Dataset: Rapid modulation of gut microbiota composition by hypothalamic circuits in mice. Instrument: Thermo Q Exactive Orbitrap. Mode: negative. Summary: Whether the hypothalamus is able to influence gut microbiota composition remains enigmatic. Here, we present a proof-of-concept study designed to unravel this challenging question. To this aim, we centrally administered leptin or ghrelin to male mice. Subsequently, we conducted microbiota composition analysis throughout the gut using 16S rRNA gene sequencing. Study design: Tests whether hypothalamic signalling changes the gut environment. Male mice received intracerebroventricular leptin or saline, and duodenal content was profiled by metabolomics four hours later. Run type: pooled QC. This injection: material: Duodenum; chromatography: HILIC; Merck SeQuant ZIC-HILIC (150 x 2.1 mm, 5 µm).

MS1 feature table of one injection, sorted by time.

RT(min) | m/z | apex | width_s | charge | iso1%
4.71 | 396.0909 | 3.9e4 | 13 | - | -
4.71 | 268.0047 | 3.7e4 | 29 | - | -
4.76 | 129.0206 | 5.5e5 | 39 | - | -
4.76 | 163.0622 | 1.9e5 | 23 | - | -
4.76 | 90.9811 | 1.8e5 | 49 | - | -
4.76 | 347.1351 | 1.5e5 | 20 | - | -
4.76 | 69.0095 | 6.7e4 | 32 | - | -
4.76 | 204.0886 | 6.5e4 | 16 | - | -
4.76 | 211.0469 | 4.8e4 | 20 | - | -
4.76 | 162.8951 | 4.7e4 | 36 | - | -
4.76 | 170.0249 | 4.6e4 | 13 | - | -
4.76 | 166.0519 | 4.4e4 | 52 | - | -
4.76 | 251.0410 | 4.1e4 | 42 | - | -
4.76 | 232.0828 | 3.9e4 | 16 | - | -
4.82 | 250.0681 | 7.2e5 | 16 | 1 | 7
4.82 | 134.8663 | 6.0e5 | 26 | - | -
4.82 | 281.0547 | 4.5e5 | 13 | - | -
4.82 | 291.0833 | 4.5e5 | 16 | 1 | 15
4.82 | 223.0499 | 3.6e5 | 16 | - | -
4.82 | 308.0733 | 1.8e5 | 13 | - | -
4.82 | 245.0780 | 1.5e5 | 13 | - | -
4.82 | 350.1280 | 1.4e5 | 29 | - | -
4.82 | 265.0824 | 1.4e5 | 13 | - | -
4.82 | 283.0517 | 1.4e5 | 13 | - | -
4.82 | 225.0466 | 1.4e5 | 13 | - | -
4.82 | 161.0465 | 1.1e5 | 52 | - | -
4.82 | 166.0156 | 1.1e5 | 62 | - | -
4.82 | 738.5091 | 1.0e5 | 23 | 1 | 46
4.82 | 186.0419 | 9.6e4 | 29 | - | -
4.82 | 145.0631 | 9.1e4 | 23 | - | -
4.82 | 243.9924 | 7.4e4 | 26 | - | -
4.82 | 182.9241 | 6.8e4 | 100 | - | -
4.82 | 110.9770 | 5.6e4 | 58 | - | -
4.82 | 310.9320 | 5.4e4 | 55 | - | -
4.82 | 164.0478 | 5.2e4 | 23 | - | -
4.82 | 188.0702 | 5.0e4 | 13 | - | -
4.82 | 139.0161 | 4.9e4 | 20 | - | -
4.82 | 169.0630 | 4.8e4 | 13 | - | -
4.82 | 210.0414 | 4.2e4 | 23 | - | -
4.82 | 125.0733 | 4.2e4 | 13 | - | -
4.82 | 228.9017 | 4.1e4 | 136 | - | -
4.82 | 339.2005 | 3.7e4 | 32 | - | -
4.87 | 259.0224 | 6.9e5 | 20 | - | -
4.87 | 169.0517 | 5.6e5 | 55 | - | -
4.87 | 570.3112 | 4.1e5 | 26 | 1 | 34
4.87 | 245.9842 | 3.6e5 | 49 | - | -
4.87 | 207.0517 | 3.6e5 | 16 | - | -
4.87 | 99.0097 | 3.4e5 | 26 | - | -
4.87 | 175.0258 | 3.3e5 | 49 | - | -
4.87 | 286.0414 | 3.2e5 | 23 | - | -
4.87 | 241.0124 | 2.8e5 | 23 | - | -
4.87 | 154.9998 | 2.7e5 | 49 | - | -
4.87 | 157.0284 | 2.6e5 | 13 | - | -
4.87 | 142.9997 | 2.3e5 | 32 | - | -
4.87 | 261.0194 | 2.2e5 | 20 | - | -
4.87 | 237.0256 | 2.0e5 | 52 | - | -
4.87 | 160.8431 | 2.0e5 | 16 | - | -
4.87 | 530.2786 | 1.7e5 | 16 | - | -
4.87 | 236.0053 | 1.5e5 | 26 | - | -
4.87 | 268.0306 | 1.4e5 | 23 | - | -
4.87 | 189.0414 | 1.4e5 | 16 | - | -
4.87 | 236.0603 | 1.3e5 | 16 | - | -
4.87 | 332.1465 | 1.3e5 | 16 | - | -
4.87 | 211.0021 | 1.3e5 | 23 | - | -
4.87 | 167.0572 | 1.2e5 | 13 | - | -
4.87 | 211.0290 | 1.2e5 | 39 | - | -
4.87 | 243.0093 | 1.1e5 | 23 | - | -
4.87 | 507.2226 | 1.1e5 | 16 | - | -
4.87 | 122.9771 | 1.0e5 | 36 | - | -
4.87 | 702.3673 | 9.9e4 | 16 | - | -
4.87 | 72.9933 | 9.8e4 | 52 | - | -
4.87 | 417.1995 | 9.0e4 | 13 | - | -
4.87 | 126.0209 | 9.0e4 | 62 | - | -
4.87 | 392.1388 | 8.1e4 | 23 | - | -
4.87 | 155.8754 | 8.1e4 | 16 | - | -
4.87 | 363.1303 | 7.6e4 | 20 | - | -
4.87 | 311.1687 | 6.7e4 | 52 | - | -
4.87 | 305.0127 | 6.2e4 | 26 | - | -
4.87 | 88.9886 | 6.0e4 | 23 | - | -
4.87 | 224.0569 | 6.0e4 | 23 | - | -
4.87 | 138.9719 | 5.7e4 | 65 | - | -
4.87 | 63.9925 | 5.5e4 | 36 | - | -
4.87 | 247.0398 | 5.3e4 | 16 | - | -
4.87 | 126.9063 | 5.2e4 | 45 | - | -
4.87 | 430.1939 | 5.0e4 | 26 | - | -
4.87 | 177.0416 | 4.9e4 | 26 | - | -
4.87 | 157.8732 | 4.7e4 | 16 | - | -
4.87 | 128.9608 | 4.3e4 | 42 | - | -
4.87 | 189.0049 | 4.3e4 | 16 | - | -
4.87 | 483.2235 | 4.1e4 | 16 | - | -
4.87 | 140.9875 | 4.1e4 | 58 | - | -
4.87 | 141.0319 | 4.0e4 | 16 | - | -
4.87 | 318.9631 | 3.9e4 | 20 | - | -
4.87 | 453.2860 | 3.9e4 | 137 | - | -
4.87 | 525.2700 | 3.8e4 | 20 | - | -
4.87 | 173.0477 | 3.7e4 | 55 | - | -
4.87 | 232.9319 | 3.5e4 | 23 | - | -
4.87 | 142.9251 | 3.5e4 | 42 | - | -
4.87 | 269.0874 | 3.4e4 | 45 | - | -
4.87 | 128.0115 | 3.3e4 | 39 | - | -
4.92 | 231.9319 | 3.4e5 | 33 | - | -
4.92 | 136.8644 | 3.1e5 | 26 | - | -
4.92 | 411.1080 | 3.1e5 | 16 | - | -
4.92 | 245.1143 | 3.0e5 | 16 | - | -
4.92 | 440.1697 | 2.9e5 | 13 | - | -
4.92 | 111.0101 | 2.4e5 | 42 | - | -
4.92 | 162.8403 | 2.1e5 | 16 | - | -
4.92 | 168.0160 | 1.6e5 | 23 | - | -
4.92 | 85.0299 | 1.5e5 | 52 | - | -
4.92 | 467.1885 | 1.4e5 | 13 | - | -
4.92 | 183.0052 | 1.3e5 | 42 | - | -
4.92 | 208.9862 | 1.3e5 | 29 | - | -
4.92 | 139.0049 | 1.2e5 | 49 | - | -
4.92 | 191.0204 | 1.2e5 | 45 | - | -
4.92 | 297.0463 | 9.2e4 | 33 | - | -
4.92 | 368.1229 | 8.5e4 | 16 | - | -
4.92 | 156.0063 | 8.4e4 | 29 | - | -
4.92 | 438.1267 | 8.3e4 | 13 | - | -
4.92 | 150.0499 | 7.9e4 | 39 | - | -
4.92 | 199.0384 | 7.3e4 | 58 | - | -
4.92 | 153.0315 | 7.1e4 | 29 | - | -
4.92 | 164.8372 | 6.8e4 | 13 | - | -
4.92 | 182.9221 | 6.5e4 | 55 | - | -
4.92 | 403.1841 | 6.5e4 | 20 | - | -
4.92 | 265.1476 | 6.5e4 | 55 | - | -
4.92 | 239.0595 | 6.5e4 | 23 | - | -
4.92 | 153.0238 | 6.4e4 | 16 | - | -
4.92 | 577.1605 | 6.1e4 | 13 | - | -
4.92 | 158.0106 | 6.0e4 | 33 | - | -
4.92 | 501.2297 | 5.9e4 | 13 | - | -
4.92 | 325.1844 | 5.5e4 | 71 | - | -
4.92 | 453.1760 | 5.5e4 | 16 | - | -
4.92 | 392.1752 | 5.1e4 | 16 | - | -
4.92 | 136.0164 | 5.0e4 | 23 | - | -
4.92 | 136.9927 | 4.4e4 | 23 | - | -
4.92 | 162.0319 | 4.2e4 | 91 | - | -
4.92 | 140.9973 | 4.2e4 | 20 | - | -
4.92 | 152.9875 | 4.1e4 | 39 | - | -
4.92 | 163.0162 | 3.9e4 | 68 | - | -
4.92 | 187.9425 | 3.9e4 | 20 | - | -
4.92 | 128.9843 | 3.6e4 | 20 | - | -
4.92 | 107.9951 | 3.6e4 | 45 | - | -
4.92 | 116.9299 | 3.3e4 | 42 | - | -
4.92 | 212.9997 | 3.1e4 | 46 | - | -
4.92 | 112.0167 | 2.8e4 | 16 | - | -
4.98 | 375.1316 | 2.2e5 | 16 | - | -
4.98 | 225.0078 | 2.1e5 | 20 | - | -
4.98 | 255.0885 | 1.5e5 | 13 | - | -
4.98 | 296.9816 | 1.3e5 | 68 | - | -
4.98 | 61.9863 | 9.9e4 | 23 | - | -
4.98 | 159.0311 | 9.5e4 | 20 | - | -
4.98 | 327.0757 | 9.4e4 | 13 | - | -
4.98 | 130.0239 | 8.2e4 | 42 | - | -
4.98 | 204.0705 | 7.6e4 | 23 | - | -
4.98 | 82.9465 | 6.4e4 | 33 | - | -
4.98 | 138.8614 | 6.0e4 | 16 | - | -
4.98 | 160.8981 | 5.7e4 | 39 | - | -
4.98 | 329.0725 | 5.3e4 | 23 | - | -
4.98 | 238.0207 | 5.0e4 | 20 | - | -
4.98 | 122.0261 | 4.0e4 | 36 | - | -
5.03 | 291.0985 | 6.7e5 | 20 | 1 | 14
5.03 | 539.1810 | 1.5e5 | 20 | - | -
5.03 | 140.0365 | 8.9e4 | 52 | - | -
5.03 | 126.9542 | 5.3e4 | 16 | - | -
5.09 | 349.0892 | 6.2e5 | 16 | 1 | 15
5.09 | 756.3420 | 2.8e5 | 20 | 1 | 41
5.09 | 333.0941 | 2.7e5 | 16 | - | -
5.09 | 357.0554 | 2.2e5 | 13 | - | -
5.09 | 371.0059 | 1.4e5 | 13 | - | -
5.09 | 390.0982 | 1.3e5 | 13 | - | -
5.09 | 110.0260 | 1.2e5 | 20 | - | -
5.09 | 200.0570 | 1.0e5 | 16 | - | -
5.09 | 373.0028 | 9.8e4 | 13 | - | -
5.09 | 92.9755 | 3.9e4 | 62 | - | -
5.14 | 257.0527 | 3.8e5 | 13 | - | -
5.14 | 187.0037 | 3.2e5 | 16 | - | -
5.14 | 197.0323 | 2.0e5 | 16 | - | -
5.14 | 91.9910 | 1.4e5 | 36 | - | -
5.14 | 108.0213 | 1.1e5 | 13 | - | -
5.14 | 189.0005 | 1.1e5 | 16 | - | -
5.14 | 278.9694 | 8.5e4 | 10 | - | -
5.14 | 158.0469 | 8.3e4 | 20 | - | -
5.14 | 244.0592 | 5.6e4 | 13 | - | -
5.14 | 780.2760 | 4.0e4 | 33 | - | -
5.14 | 327.2333 | 3.0e4 | 26 | - | -
5.20 | 664.3027 | 1.7e5 | 20 | 1 | 33
5.20 | 362.1027 | 8.3e4 | 23 | - | -
5.20 | 151.9999 | 6.5e4 | 111 | - | -
5.20 | 65.9980 | 6.4e4 | 13 | - | -
5.20 | 437.2678 | 3.5e4 | 13 | - | -
5.20 | 244.9857 | 3.3e4 | 62 | - | -
5.25 | 706.3132 | 1.2e5 | 45 | - | -
5.25 | 714.5105 | 4.2e4 | 39 | - | -
5.25 | 172.0988 | 3.8e4 | 104 | - | -
5.25 | 187.0986 | 3.6e4 | 33 | - | -
5.30 | 444.3335 | 2.4e5 | 13 | - | -
5.30 | 236.0528 | 9.2e4 | 13 | - | -
5.30 | 239.9975 | 6.5e4 | 39 | - | -
5.30 | 91.0142 | 5.6e4 | 16 | - | -
5.30 | 155.0474 | 5.0e4 | 42 | - | -
